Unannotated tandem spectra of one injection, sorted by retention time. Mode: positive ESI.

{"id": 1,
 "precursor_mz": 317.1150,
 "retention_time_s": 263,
 "masses": [317.1171, 256.9654, 98.9690, 256.9466, 179.0931, 257.1083, 300.2696, 300.3185, 196.9210, 135.0768],
 "heights": [999, 160, 34, 31, 26, 16, 8, 8, 7, 6]}

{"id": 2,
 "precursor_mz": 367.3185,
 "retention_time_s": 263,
 "masses": [88.1126, 89.1166, 349.3303, 322.3147, 339.3440, 297.3397, 297.3271],
 "heights": [999, 326, 189, 143, 47, 31, 30]}

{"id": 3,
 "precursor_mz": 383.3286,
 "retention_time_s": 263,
 "masses": [383.3283, 301.1404, 348.3289, 366.3411, 365.3985, 110.0599, 338.3442, 365.3292, 247.2401, 339.0060, 81.0694, 323.2343],
 "heights": [999, 324, 216, 56, 47, 39, 32, 21, 17, 15, 14, 11]}

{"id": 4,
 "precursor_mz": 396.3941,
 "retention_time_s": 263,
 "masses": [396.3932, 338.3415, 59.0628, 326.3403, 378.3695, 354.3245, 355.2054, 295.1881, 379.2586, 347.3040, 118.0838, 254.2806, 254.2961, 226.2533, 379.3452, 379.3782, 378.1366],
 "heights": [999, 699, 239, 147, 80, 78, 68, 62, 50, 39, 34, 33, 33, 31, 30, 30, 30]}

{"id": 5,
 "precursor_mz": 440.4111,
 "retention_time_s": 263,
 "masses": [423.3905, 405.3709, 284.3388, 352.3542, 405.3853, 423.2478, 423.3373, 408.4101, 353.3471, 170.0830, 408.3754, 423.4097, 198.9864, 423.4320, 422.2507, 422.4248, 142.0846, 180.9832, 423.2737, 88.1129, 422.3900, 339.1743, 311.1237, 180.9775, 71.0886, 380.3658, 109.1003, 102.1300, 95.0882, 59.0663],
 "heights": [999, 733, 716, 570, 529, 500, 500, 490, 456, 418, 409, 375, 342, 333, 333, 333, 289, 272, 250, 228, 166, 149, 143, 109, 102, 79, 42, 41, 39, 31]}

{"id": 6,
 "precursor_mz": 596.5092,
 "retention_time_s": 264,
 "masses": [284.3307, 596.5054, 285.3353, 579.4780, 270.3167, 285.1645],
 "heights": [999, 582, 288, 161, 83, 55]}

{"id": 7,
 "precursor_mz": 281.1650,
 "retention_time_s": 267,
 "masses": [151.0281, 150.0261, 149.0229, 281.1652, 207.0923, 206.0903, 123.0348, 121.0281, 122.0335],
 "heights": [999, 788, 608, 233, 176, 60, 44, 40, 36]}

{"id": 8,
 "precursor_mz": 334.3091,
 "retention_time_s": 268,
 "masses": [334.3098, 317.1996, 69.0691, 121.0972, 317.2593],
 "heights": [999, 37, 17, 15, 12]}

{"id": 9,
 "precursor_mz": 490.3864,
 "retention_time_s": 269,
 "masses": [490.3857, 473.3218, 100.1109, 473.3317, 361.1823, 455.3261],
 "heights": [999, 518, 396, 278, 82, 62]}

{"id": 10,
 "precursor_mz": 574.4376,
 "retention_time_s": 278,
 "masses": [574.4389, 102.1281, 473.3199, 279.1611, 417.2564, 361.1949, 149.0233, 205.0847],
 "heights": [999, 352, 101, 34, 32, 32, 20, 14]}

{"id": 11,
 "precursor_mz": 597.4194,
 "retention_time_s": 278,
 "masses": [125.1076, 597.4153, 496.2989, 125.0722, 124.0745, 285.1722, 284.3255, 271.3124, 285.3336, 537.3679],
 "heights": [999, 843, 217, 124, 109, 88, 66, 54, 33, 30]}

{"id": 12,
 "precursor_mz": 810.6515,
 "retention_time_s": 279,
 "masses": [473.3190, 810.6533, 417.2566, 361.1925, 338.3780],
 "heights": [999, 631, 269, 155, 88]}

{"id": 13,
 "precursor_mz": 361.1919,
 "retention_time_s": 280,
 "masses": [361.1927, 249.0685, 305.1299, 301.1427, 163.0704, 155.0244, 164.0769, 240.9838, 344.3048, 175.1031, 106.0330, 301.0522],
 "heights": [999, 375, 340, 65, 36, 31, 27, 20, 15, 13, 12, 11]}

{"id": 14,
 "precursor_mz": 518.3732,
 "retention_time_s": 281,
 "masses": [473.3141, 518.3764, 417.2548, 361.1932, 305.1303, 249.0681, 360.3285],
 "heights": [999, 862, 400, 397, 117, 38, 30]}

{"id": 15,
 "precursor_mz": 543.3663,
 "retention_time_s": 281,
 "masses": [543.3732, 71.0626, 508.3315, 508.3595, 225.0071],
 "heights": [999, 361, 75, 23, 20]}

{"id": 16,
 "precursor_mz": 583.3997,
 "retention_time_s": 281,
 "masses": [583.4077, 111.0908, 271.3188, 270.3161, 425.3463, 566.4152, 272.3215, 565.4642, 59.0639],
 "heights": [999, 768, 581, 322, 122, 105, 83, 70, 45]}

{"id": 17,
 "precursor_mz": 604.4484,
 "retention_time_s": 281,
 "masses": [604.4509, 326.3777, 132.1380, 326.2917, 326.3358, 279.1562, 587.4020, 542.3372, 132.1110, 326.3495, 214.1633, 309.2737, 86.0938, 270.3089, 563.3551, 544.3226],
 "heights": [999, 633, 592, 239, 112, 70, 64, 37, 36, 32, 31, 28, 27, 26, 25, 24]}

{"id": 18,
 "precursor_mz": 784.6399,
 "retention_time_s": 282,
 "masses": [473.3181, 784.6354, 417.2579, 361.1907],
 "heights": [999, 673, 298, 183]}

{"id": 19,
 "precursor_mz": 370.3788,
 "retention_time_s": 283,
 "masses": [370.3782, 59.0628, 312.3263, 353.3430, 352.3982, 282.3136, 353.2918, 352.3639, 88.1150, 227.1311, 335.3273, 353.2374],
 "heights": [999, 470, 194, 78, 50, 42, 29, 28, 24, 21, 16, 14]}

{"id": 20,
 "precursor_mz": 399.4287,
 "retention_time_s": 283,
 "masses": [88.1123, 399.4337, 382.3150, 338.9661, 382.3841, 381.3217, 299.1590, 175.0090, 339.3385, 382.3708, 256.9786, 59.0625, 381.3835, 354.3684, 88.0771, 341.3521, 317.1009, 199.0770, 283.3050],
 "heights": [999, 460, 135, 109, 83, 83, 81, 62, 61, 46, 45, 40, 37, 36, 35, 35, 34, 33, 32]}

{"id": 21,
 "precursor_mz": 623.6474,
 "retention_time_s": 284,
 "masses": [312.3248, 511.1888, 623.6462, 567.2545, 510.1887, 455.1302, 454.1322, 224.0541, 566.2447, 336.1784, 337.1886, 223.0483, 567.2809, 270.3169, 509.1709, 285.1682, 273.2090],
 "heights": [999, 449, 327, 307, 256, 114, 92, 88, 87, 83, 77, 72, 62, 55, 38, 37, 34]}

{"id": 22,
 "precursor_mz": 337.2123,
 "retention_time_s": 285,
 "masses": [59.0625, 337.2132, 279.0880, 123.1178],
 "heights": [999, 672, 34, 33]}

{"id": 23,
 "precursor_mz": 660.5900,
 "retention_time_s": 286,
 "masses": [270.3153, 660.5901],
 "heights": [999, 142]}

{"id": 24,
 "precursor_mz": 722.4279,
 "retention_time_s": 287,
 "masses": [722.4277, 102.1276, 621.3114, 509.1920, 705.4629, 607.5699, 184.0754, 663.4478, 678.2644, 433.1508, 705.4893, 607.5820],
 "heights": [999, 134, 94, 19, 17, 17, 11, 9, 7, 7, 5, 5]}

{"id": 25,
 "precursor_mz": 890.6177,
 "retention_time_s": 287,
 "masses": [890.6201, 270.3138],
 "heights": [999, 996]}

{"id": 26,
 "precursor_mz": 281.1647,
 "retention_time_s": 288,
 "masses": [151.0277, 150.0263, 149.0228, 281.1650, 207.0927, 206.0898, 205.0845, 121.0291, 122.0314, 123.0336],
 "heights": [999, 845, 563, 255, 176, 71, 44, 37, 37, 36]}

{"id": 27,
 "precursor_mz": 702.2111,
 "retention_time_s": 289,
 "masses": [702.2156, 371.0985, 355.0712, 429.0841, 445.1213, 281.0500, 341.0163, 667.1841, 223.0625, 266.9942, 391.2959, 297.0805, 312.3154, 284.3306, 503.1156, 685.1642, 207.0308, 445.1491, 184.0745, 364.2715, 519.1355, 241.0741, 643.4305, 149.0209, 667.1553, 667.4720, 463.1301, 267.0137, 658.1335, 369.9220, 295.1109],
 "heights": [999, 402, 390, 327, 291, 143, 139, 110, 107, 67, 55, 53, 45, 45, 34, 29, 28, 27, 22, 21, 21, 21, 19, 18, 17, 17, 16, 15, 14, 14, 13]}

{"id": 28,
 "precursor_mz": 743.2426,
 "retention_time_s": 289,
 "masses": [270.3145, 271.3193, 628.5308, 628.5524, 431.1889, 59.0641, 352.3558, 340.3044, 683.1872, 681.3512, 353.3992, 352.4128, 338.3824],
 "heights": [999, 442, 178, 150, 100, 56, 56, 51, 48, 48, 34, 34, 34]}

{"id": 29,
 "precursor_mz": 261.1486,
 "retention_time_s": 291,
 "masses": [159.0014, 98.9749, 201.0320, 160.0019, 140.0003, 99.9777, 201.0560, 149.0552, 261.1500, 159.0312, 54.9873, 160.0287, 200.0231, 141.0016, 137.1367],
 "heights": [999, 959, 809, 641, 600, 507, 360, 310, 307, 240, 188, 160, 90, 75, 74]}

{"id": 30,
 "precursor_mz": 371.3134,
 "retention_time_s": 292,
 "masses": [326.3423, 129.0552, 59.0644, 353.2533, 259.1859, 71.0888, 254.2006, 253.2004, 353.4125, 241.1764, 354.3319, 111.0416, 293.0244, 354.3528, 101.0599],
 "heights": [999, 262, 191, 102, 51, 50, 47, 47, 47, 46, 37, 36, 34, 33, 32]}

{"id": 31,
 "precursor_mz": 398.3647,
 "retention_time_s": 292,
 "masses": [398.3652, 342.3387, 338.3409, 381.3735, 280.3020, 296.3334, 282.3141, 366.3705, 114.0926, 356.3416, 298.3174, 366.3902, 380.4088, 324.3274, 298.3006],
 "heights": [999, 861, 565, 191, 180, 157, 115, 83, 72, 59, 44, 37, 30, 30, 26]}

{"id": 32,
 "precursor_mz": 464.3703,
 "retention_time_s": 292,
 "masses": [447.4092, 74.0987, 446.3808, 59.0632, 282.3180, 320.2850, 419.3074, 255.2903, 167.0880, 88.1115, 111.1001, 149.0252, 446.3897, 406.3803, 207.0352, 131.0739, 446.4012, 139.1249, 419.3269, 59.0731, 343.0275, 102.1272],
 "heights": [999, 689, 322, 318, 235, 171, 141, 122, 115, 107, 107, 101, 81, 77, 73, 73, 67, 60, 52, 49, 47, 39]}

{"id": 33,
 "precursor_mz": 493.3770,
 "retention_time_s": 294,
 "masses": [102.1276, 475.4150, 103.1309, 88.1103, 103.0854, 301.1422, 476.3094, 476.3233, 88.1179, 59.0596, 58.0638],
 "heights": [999, 359, 248, 184, 175, 104, 98, 65, 42, 35, 34]}

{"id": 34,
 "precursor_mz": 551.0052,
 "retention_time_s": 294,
 "masses": [550.9991, 494.9321, 140.1435, 485.3607, 58.0665, 438.8871, 368.9879, 270.3107, 532.5135],
 "heights": [999, 76, 64, 52, 23, 20, 18, 16, 7]}

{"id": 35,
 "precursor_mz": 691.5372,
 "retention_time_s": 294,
 "masses": [413.2635, 691.5360, 301.1411, 184.0727],
 "heights": [999, 457, 316, 101]}

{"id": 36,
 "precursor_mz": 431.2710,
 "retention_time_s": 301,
 "masses": [431.2670, 263.0830, 375.2021, 375.2280, 319.1394, 319.1543, 413.3802, 153.1385],
 "heights": [999, 271, 267, 179, 110, 87, 72, 11]}

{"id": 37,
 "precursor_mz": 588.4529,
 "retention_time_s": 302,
 "masses": [588.4496, 102.1284, 310.3521, 425.4006, 545.3481, 375.2180, 431.2744, 375.2008, 310.3046, 310.3257, 545.3791, 528.0986, 101.1089, 60.0837, 487.3457, 120.9626],
 "heights": [999, 350, 122, 90, 75, 45, 36, 34, 31, 31, 27, 27, 24, 18, 13, 13]}

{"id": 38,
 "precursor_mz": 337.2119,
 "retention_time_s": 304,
 "masses": [59.0631, 337.2124, 95.0884, 81.0718, 279.0995, 123.1180, 71.0858],
 "heights": [999, 675, 74, 58, 52, 31, 31]}

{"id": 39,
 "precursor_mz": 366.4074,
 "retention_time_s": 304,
 "masses": [88.1132, 366.4098, 284.3319, 279.0950],
 "heights": [999, 326, 65, 31]}

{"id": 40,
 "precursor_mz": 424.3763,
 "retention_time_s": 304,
 "masses": [407.3255, 282.3129, 406.4369, 326.3411, 407.3950, 406.4091, 99.0418, 406.3958, 239.1537, 407.3416, 366.3671, 366.3871, 298.3010, 351.3556, 177.1100, 146.1591, 71.0507, 407.3701, 407.4385, 389.3726, 59.0626, 351.3278, 322.3069, 95.0866, 406.3810, 89.0629],
 "heights": [999, 810, 640, 596, 505, 358, 316, 307, 275, 256, 243, 243, 219, 143, 135, 123, 107, 102, 102, 100, 98, 95, 91, 74, 51, 48]}

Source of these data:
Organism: Mus musculus
Run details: time: 24 weeks of age; strain: C57BL/6; treatment: high-fat diet; material: dorsal root ganglia
Data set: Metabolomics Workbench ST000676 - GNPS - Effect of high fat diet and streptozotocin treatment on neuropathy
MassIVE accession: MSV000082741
